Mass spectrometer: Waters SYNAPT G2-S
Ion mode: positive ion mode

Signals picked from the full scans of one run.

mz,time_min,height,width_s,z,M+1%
450.6646,0.41,6.3e3,4,-,-
448.7567,0.41,5.3e3,4,-,-
454.7217,0.43,2.7e4,26,-,-
692.5449,0.43,2.1e4,19,-,-
800.5008,0.43,1.4e4,6,-,-
804.4797,0.43,1.4e4,7,-,-
722.4874,0.43,1.0e4,7,-,-
826.4345,0.43,1.0e4,5,-,-
654.5736,0.43,9.7e3,7,-,-
818.4825,0.43,9.5e3,5,-,-
882.3973,0.43,9.2e3,6,-,-
958.3196,0.43,8.7e3,6,-,-
510.7091,0.43,7.8e3,6,-,-
628.6237,0.43,7.7e3,4,-,-
564.6732,0.43,6.8e3,6,-,-
160.0344,0.43,6.5e3,7,-,-
836.4375,0.43,5.6e3,5,-,-
394.7920,0.43,5.4e3,5,-,-
572.6352,0.45,3.1e4,16,-,-
632.5904,0.45,3.0e4,15,-,-
574.6320,0.45,2.9e4,23,-,-
210.0500,0.45,2.0e4,11,-,-
806.4628,0.45,2.0e4,6,-,-
360.7868,0.45,1.8e4,29,-,-
140.0684,0.45,1.6e4,7,-,-
472.6908,0.45,1.4e4,41,-,-
710.5330,0.45,1.4e4,7,-,-
712.5313,0.45,1.3e4,6,-,-
420.7427,0.45,1.2e4,11,-,-
590.6052,0.45,1.2e4,29,-,-
706.5213,0.45,1.2e4,7,-,-
768.4816,0.45,1.1e4,6,-,-
538.6561,0.45,1.1e4,9,-,-
646.5669,0.45,1.1e4,13,-,-
704.5248,0.45,9.5e3,6,-,-
418.7451,0.45,9.2e3,9,-,-
950.4037,0.45,8.8e3,8,-,-
830.4941,0.45,8.6e3,6,-,-
135.0029,0.45,6.3e3,5,-,-
528.6528,0.45,6.0e3,6,-,-
